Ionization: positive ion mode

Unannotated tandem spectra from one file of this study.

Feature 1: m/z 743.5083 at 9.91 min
| m/z | rel. int. |
|---|---|
| 391.2472 | 100 |
| 423.2733 | 99 |
| 365.2316 | 89 |
| 725.4978 | 76 |
| 373.2367 | 71 |
| 599.4301 | 63 |
| 617.4401 | 56 |
| 726.5010 | 41 |
| 405.2629 | 39 |
| 600.4336 | 28 |
| 711.4819 | 28 |
| 392.2502 | 27 |
| 347.2210 | 25 |
| 424.2765 | 25 |
| 693.4736 | 24 |
| 618.4435 | 24 |
| 379.2473 | 24 |
| 409.2614 | 22 |

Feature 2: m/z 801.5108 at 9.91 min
| m/z | rel. int. |
|---|---|
| 761.5187 | 100 |
| 762.5217 | 51 |
| 743.5082 | 36 |
| 744.5114 | 18 |
| 391.2472 | 15 |
| 423.2733 | 15 |
| 763.5249 | 14 |
| 365.2316 | 13 |
| 725.4978 | 11 |
| 373.2367 | 11 |
| 599.4301 | 10 |
| 617.4401 | 8 |
| 726.5010 | 6 |
| 405.2629 | 6 |
| 745.5153 | 5 |
| 600.4336 | 4 |
| 711.4819 | 4 |
| 392.2502 | 4 |

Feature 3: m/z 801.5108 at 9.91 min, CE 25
| m/z | rel. int. |
|---|---|
| 801.5116 | 100 |
| 783.5003 | 9 |
| 437.2493 | 5 |
| 765.4881 | 5 |
| 89.0581 | 4 |
| 721.5024 | 3 |
| 703.4898 | 2 |
| 739.5182 | 2 |
| 751.4752 | 1 |
| 482.2811 | 1 |
| 89.0516 | 1 |
| 481.2767 | 1 |
| 747.4767 | 1 |
| 665.4371 | 1 |
| 375.2506 | 1 |
| 689.4740 | 1 |
| 493.3134 | 1 |
| 683.4594 | 1 |

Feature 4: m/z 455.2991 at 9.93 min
| m/z | rel. int. |
|---|---|
| 379.2473 | 100 |
| 380.2517 | 33 |

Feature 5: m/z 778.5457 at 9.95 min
| m/z | rel. int. |
|---|---|
| 441.2839 | 100 |
| 442.2872 | 27 |
| 443.2893 | 4 |

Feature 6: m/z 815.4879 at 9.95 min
| m/z | rel. int. |
|---|---|
| 815.4877 | 100 |

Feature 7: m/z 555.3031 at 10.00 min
| m/z | rel. int. |
|---|---|
| 555.3032 | 100 |

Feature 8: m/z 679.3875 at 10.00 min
| m/z | rel. int. |
|---|---|
| 657.4057 | 100 |
| 658.4089 | 35 |
| 659.4124 | 7 |

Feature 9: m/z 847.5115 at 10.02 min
| m/z | rel. int. |
|---|---|
| 831.5237 | 100 |
| 832.5278 | 48 |
| 829.5157 | 15 |
| 830.5154 | 9 |

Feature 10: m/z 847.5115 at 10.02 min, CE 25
| m/z | rel. int. |
|---|---|
| 815.4888 | 100 |
| 829.5370 | 41 |
| 509.3083 | 39 |
| 797.4796 | 37 |
| 465.2816 | 37 |
| 527.2808 | 19 |
| 671.4117 | 18 |
| 779.4687 | 17 |
| 481.2762 | 13 |
| 483.2553 | 12 |
| 753.4893 | 12 |
| 437.2501 | 11 |
| 735.4780 | 8 |
| 451.2259 | 6 |
| 539.3167 | 6 |
| 811.5164 | 6 |
| 783.4605 | 5 |
| 717.4659 | 5 |

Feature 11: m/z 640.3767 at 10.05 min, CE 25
| m/z | rel. int. |
|---|---|
| 640.3763 | 100 |
| 383.2143 | 32 |
| 128.0318 | 16 |
| 365.2038 | 9 |
| 296.1827 | 5 |
| 278.1721 | 4 |
| 250.1772 | 4 |
| 553.3453 | 4 |
| 110.0214 | 3 |
| 622.3658 | 2 |
| 283.1260 | 2 |
| 321.2133 | 1 |

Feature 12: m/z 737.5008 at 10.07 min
| m/z | rel. int. |
|---|---|
| 618.3950 | 100 |
| 619.3983 | 35 |
| 715.5188 | 19 |
| 716.5224 | 8 |
| 620.4006 | 7 |

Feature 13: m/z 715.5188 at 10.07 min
| m/z | rel. int. |
|---|---|
| 618.3950 | 100 |
| 640.3768 | 55 |
| 619.3983 | 35 |
| 641.3802 | 18 |
| 620.4006 | 7 |
| 642.3819 | 4 |

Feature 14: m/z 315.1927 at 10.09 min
| m/z | rel. int. |
|---|---|
| 315.1927 | 100 |

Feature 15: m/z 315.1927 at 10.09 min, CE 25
| m/z | rel. int. |
|---|---|
| 315.1924 | 100 |
| 315.1634 | 3 |
| 315.2675 | 1 |

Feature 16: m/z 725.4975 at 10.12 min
| m/z | rel. int. |
|---|---|
| 391.2471 | 100 |
| 365.2315 | 90 |
| 423.2731 | 80 |
| 373.2366 | 62 |
| 581.4244 | 49 |
| 392.2503 | 30 |
| 309.2053 | 23 |
| 424.2762 | 22 |
| 693.4709 | 22 |
| 366.2348 | 22 |
| 379.2470 | 21 |
| 599.4278 | 21 |
| 711.4820 | 18 |
| 582.4280 | 17 |
| 374.2399 | 15 |
| 694.4753 | 11 |
| 600.4315 | 10 |
| 712.4844 | 10 |

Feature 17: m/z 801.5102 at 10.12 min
| m/z | rel. int. |
|---|---|
| 761.5181 | 100 |
| 762.5210 | 50 |
| 743.5079 | 34 |
| 603.4067 | 27 |
| 391.2471 | 21 |
| 365.2315 | 19 |
| 744.5109 | 18 |
| 423.2731 | 17 |
| 763.5242 | 15 |
| 373.2366 | 13 |
| 725.4977 | 11 |
| 581.4244 | 10 |
| 604.4102 | 10 |
| 397.2576 | 8 |
| 347.2210 | 8 |
| 392.2503 | 6 |
| 726.5001 | 6 |
| 745.5144 | 5 |

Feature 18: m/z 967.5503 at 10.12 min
| m/z | rel. int. |
|---|---|
| 761.5181 | 100 |
| 801.5103 | 66 |
| 762.5210 | 50 |
| 802.5131 | 35 |
| 743.5079 | 34 |
| 603.4067 | 27 |
| 391.2471 | 21 |
| 365.2315 | 19 |
| 744.5109 | 18 |
| 423.2731 | 17 |
| 763.5242 | 15 |
| 373.2366 | 13 |
| 725.4977 | 11 |
| 803.5161 | 10 |
| 581.4244 | 10 |
| 604.4102 | 10 |
| 397.2576 | 8 |
| 347.2210 | 8 |

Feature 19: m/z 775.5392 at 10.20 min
| m/z | rel. int. |
|---|---|
| 775.5380 | 100 |

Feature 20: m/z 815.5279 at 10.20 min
| m/z | rel. int. |
|---|---|
| 815.5275 | 100 |

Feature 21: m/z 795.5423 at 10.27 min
| m/z | rel. int. |
|---|---|
| 773.5607 | 100 |
| 387.2841 | 96 |
| 774.5652 | 45 |
| 388.2869 | 14 |
| 775.5623 | 9 |

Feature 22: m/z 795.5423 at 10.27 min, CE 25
| m/z | rel. int. |
|---|---|
| 795.5414 | 100 |
| 88.3947 | 5 |
| 88.3886 | 2 |
| 198.8821 | 1 |

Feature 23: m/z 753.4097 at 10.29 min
| m/z | rel. int. |
|---|---|
| 752.9055 | 100 |

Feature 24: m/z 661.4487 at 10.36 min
| m/z | rel. int. |
|---|---|
| 639.4671 | 100 |
| 640.4700 | 40 |
| 641.4747 | 9 |

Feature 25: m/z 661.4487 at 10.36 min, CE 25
| m/z | rel. int. |
|---|---|
| 661.4481 | 100 |
| 619.4003 | 3 |

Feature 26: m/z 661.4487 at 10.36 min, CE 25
| m/z | rel. int. |
|---|---|
| 661.4481 | 100 |
| 619.4014 | 4 |

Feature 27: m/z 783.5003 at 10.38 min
| m/z | rel. int. |
|---|---|
| 783.5005 | 100 |

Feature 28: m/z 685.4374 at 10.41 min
| m/z | rel. int. |
|---|---|
| 441.2842 | 100 |
| 442.2876 | 28 |
| 443.2903 | 4 |

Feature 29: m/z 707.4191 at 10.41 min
| m/z | rel. int. |
|---|---|
| 685.4374 | 100 |
| 441.2842 | 46 |
| 686.4407 | 44 |
| 442.2876 | 13 |
| 687.4437 | 10 |

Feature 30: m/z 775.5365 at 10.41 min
| m/z | rel. int. |
|---|---|
| 707.4192 | 100 |
| 685.4375 | 98 |
| 441.2842 | 41 |
| 708.4225 | 40 |
| 686.4407 | 39 |
| 442.2876 | 11 |
| 687.4437 | 9 |
| 709.4246 | 9 |

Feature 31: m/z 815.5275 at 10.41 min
| m/z | rel. int. |
|---|---|
| 707.4192 | 100 |
| 685.4375 | 98 |
| 441.2842 | 41 |
| 708.4225 | 40 |
| 686.4407 | 39 |
| 775.5365 | 12 |
| 442.2876 | 11 |
| 687.4437 | 9 |
| 709.4246 | 9 |
| 776.5392 | 7 |

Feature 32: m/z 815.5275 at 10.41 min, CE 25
| m/z | rel. int. |
|---|---|
| 815.5258 | 100 |
| 481.2763 | 21 |
| 753.5259 | 10 |
| 437.2500 | 8 |
| 797.5157 | 5 |
| 735.5145 | 3 |
| 375.2495 | 2 |
| 697.4625 | 2 |
| 783.4987 | 2 |
| 419.2831 | 2 |
| 779.5029 | 2 |
| 493.3123 | 2 |
| 653.4378 | 1 |
| 345.2029 | 1 |
| 721.4943 | 1 |
| 755.5087 | 1 |
| 717.5075 | 1 |

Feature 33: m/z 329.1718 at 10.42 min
| m/z | rel. int. |
|---|---|
| 329.1718 | 100 |

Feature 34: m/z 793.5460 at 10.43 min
| m/z | rel. int. |
|---|---|
| 793.5454 | 100 |

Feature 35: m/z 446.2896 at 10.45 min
| m/z | rel. int. |
|---|---|
| 446.2896 | 100 |

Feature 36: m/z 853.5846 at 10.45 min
| m/z | rel. int. |
|---|---|
| 602.4008 | 100 |
| 603.4045 | 41 |
| 604.4089 | 9 |

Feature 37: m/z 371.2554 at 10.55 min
| m/z | rel. int. |
|---|---|
| 331.2626 | 100 |
| 332.2660 | 22 |

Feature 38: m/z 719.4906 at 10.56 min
| m/z | rel. int. |
|---|---|
| 719.4908 | 100 |

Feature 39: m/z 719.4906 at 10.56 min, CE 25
| m/z | rel. int. |
|---|---|
| 719.4900 | 100 |
| 79.9442 | 5 |
| 677.4425 | 3 |
| 79.9390 | 1 |

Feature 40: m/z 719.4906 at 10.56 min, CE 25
| m/z | rel. int. |
|---|---|
| 719.4902 | 100 |
| 79.9443 | 5 |
| 677.4427 | 3 |
| 79.9390 | 1 |

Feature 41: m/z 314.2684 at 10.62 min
| m/z | rel. int. |
|---|---|
| 314.2684 | 100 |
| 313.2734 | 1 |

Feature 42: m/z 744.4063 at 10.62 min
| m/z | rel. int. |
|---|---|
| 744.4063 | 100 |

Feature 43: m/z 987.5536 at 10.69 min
| m/z | rel. int. |
|---|---|
| 987.5536 | 100 |

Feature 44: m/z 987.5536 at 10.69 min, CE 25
| m/z | rel. int. |
|---|---|
| 987.5526 | 100 |
| 800.4688 | 26 |
| 955.5261 | 16 |
| 645.4110 | 15 |
| 832.4944 | 14 |
| 677.4373 | 13 |
| 728.4839 | 4 |
| 573.4271 | 4 |
| 754.4622 | 2 |
| 599.4061 | 2 |
| 88.9414 | 2 |
| 772.4757 | 1 |
| 883.5404 | 1 |

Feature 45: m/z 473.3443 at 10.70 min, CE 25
| m/z | rel. int. |
|---|---|
| 473.3443 | 100 |
| 305.1566 | 1 |

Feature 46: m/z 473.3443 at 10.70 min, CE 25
| m/z | rel. int. |
|---|---|
| 473.3441 | 100 |
| 305.1559 | 1 |

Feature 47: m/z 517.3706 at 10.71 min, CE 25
| m/z | rel. int. |
|---|---|
| 517.3703 | 100 |
| 349.1818 | 1 |

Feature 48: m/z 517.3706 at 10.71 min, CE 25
| m/z | rel. int. |
|---|---|
| 517.3701 | 100 |
| 349.1831 | 1 |

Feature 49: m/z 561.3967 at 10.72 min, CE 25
| m/z | rel. int. |
|---|---|
| 561.3964 | 100 |
| 561.5401 | 1 |
| 561.5779 | 1 |
| 561.2152 | 1 |
| 561.2518 | 1 |

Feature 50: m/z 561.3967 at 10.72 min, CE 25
| m/z | rel. int. |
|---|---|
| 561.3961 | 100 |
| 393.2078 | 1 |

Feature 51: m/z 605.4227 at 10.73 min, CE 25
| m/z | rel. int. |
|---|---|
| 605.4225 | 100 |
| 605.2614 | 1 |
| 605.6269 | 1 |
| 605.2205 | 1 |

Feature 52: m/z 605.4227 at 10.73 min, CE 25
| m/z | rel. int. |
|---|---|
| 605.4224 | 100 |
| 605.6263 | 1 |
| 605.2188 | 1 |
| 605.2604 | 1 |

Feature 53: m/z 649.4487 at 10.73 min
| m/z | rel. int. |
|---|---|
| 561.3968 | 100 |
| 605.4228 | 96 |
| 606.4262 | 31 |
| 562.4002 | 30 |
| 607.4291 | 7 |
| 563.4038 | 6 |

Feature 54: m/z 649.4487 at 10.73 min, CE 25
| m/z | rel. int. |
|---|---|
| 649.4485 | 100 |
| 72.1617 | 5 |
| 72.1572 | 1 |

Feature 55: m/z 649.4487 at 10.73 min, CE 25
| m/z | rel. int. |
|---|---|
| 649.4482 | 100 |
| 649.6749 | 1 |
| 649.2208 | 1 |
| 649.6278 | 1 |

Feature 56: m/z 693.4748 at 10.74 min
| m/z | rel. int. |
|---|---|
| 605.4228 | 100 |
| 649.4488 | 81 |
| 606.4262 | 32 |
| 650.4525 | 27 |
| 651.4555 | 7 |
| 607.4291 | 7 |

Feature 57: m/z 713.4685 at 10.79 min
| m/z | rel. int. |
|---|---|
| 713.4687 | 100 |

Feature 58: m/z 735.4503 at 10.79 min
| m/z | rel. int. |
|---|---|
| 735.4504 | 100 |

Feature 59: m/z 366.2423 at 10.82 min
| m/z | rel. int. |
|---|---|
| 366.2423 | 100 |

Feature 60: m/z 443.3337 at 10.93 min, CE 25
| m/z | rel. int. |
|---|---|
| 443.3333 | 100 |
| 261.1299 | 1 |

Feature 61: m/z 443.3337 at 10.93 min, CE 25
| m/z | rel. int. |
|---|---|
| 443.3333 | 100 |
| 261.1297 | 1 |

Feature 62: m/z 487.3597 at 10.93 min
| m/z | rel. int. |
|---|---|
| 443.3337 | 100 |
| 350.2119 | 53 |
| 444.3369 | 27 |
| 351.2158 | 13 |
| 445.3402 | 4 |

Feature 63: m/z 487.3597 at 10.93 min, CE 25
| m/z | rel. int. |
|---|---|
| 487.3596 | 100 |
| 305.1563 | 1 |

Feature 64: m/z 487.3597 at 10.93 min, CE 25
| m/z | rel. int. |
|---|---|
| 487.3596 | 100 |
| 54.1514 | 5 |
| 54.1485 | 1 |

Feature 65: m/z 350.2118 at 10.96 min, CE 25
| m/z | rel. int. |
|---|---|
| 350.2117 | 100 |
| 67.9498 | 1 |

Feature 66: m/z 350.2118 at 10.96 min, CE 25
| m/z | rel. int. |
|---|---|
| 350.2116 | 100 |
| 67.8601 | 2 |

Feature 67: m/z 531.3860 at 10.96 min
| m/z | rel. int. |
|---|---|
| 487.3598 | 100 |
| 443.3337 | 67 |
| 350.2119 | 35 |
| 488.3632 | 31 |
| 444.3369 | 18 |
| 351.2158 | 9 |
| 489.3661 | 6 |

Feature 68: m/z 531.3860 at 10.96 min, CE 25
| m/z | rel. int. |
|---|---|
| 531.3857 | 100 |
| 59.0432 | 5 |
| 119.0856 | 1 |
| 59.0399 | 1 |
| 132.8447 | 1 |
| 349.1819 | 1 |

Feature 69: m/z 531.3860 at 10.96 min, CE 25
| m/z | rel. int. |
|---|---|
| 531.3857 | 100 |
| 59.0433 | 5 |
| 119.0854 | 1 |
| 59.0399 | 1 |

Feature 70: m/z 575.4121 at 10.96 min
| m/z | rel. int. |
|---|---|
| 531.3862 | 100 |
| 487.3598 | 90 |
| 350.2119 | 32 |
| 532.3896 | 29 |
| 488.3632 | 27 |
| 351.2158 | 8 |
| 533.3929 | 6 |
| 489.3661 | 5 |

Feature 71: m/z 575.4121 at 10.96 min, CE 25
| m/z | rel. int. |
|---|---|
| 575.4120 | 100 |
| 63.9351 | 5 |
| 63.9314 | 1 |

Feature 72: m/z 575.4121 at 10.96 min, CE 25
| m/z | rel. int. |
|---|---|
| 575.4116 | 100 |
| 63.9351 | 5 |
| 63.9314 | 1 |

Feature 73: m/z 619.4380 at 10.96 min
| m/z | rel. int. |
|---|---|
| 575.4122 | 100 |
| 531.3862 | 100 |
| 487.3598 | 89 |
| 576.4156 | 31 |
| 532.3896 | 29 |
| 488.3632 | 27 |
| 533.3929 | 6 |
| 577.4180 | 6 |
| 489.3661 | 5 |

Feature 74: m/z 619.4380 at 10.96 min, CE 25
| m/z | rel. int. |
|---|---|
| 619.4377 | 100 |
| 619.6480 | 1 |
| 619.2264 | 1 |
| 619.2707 | 1 |
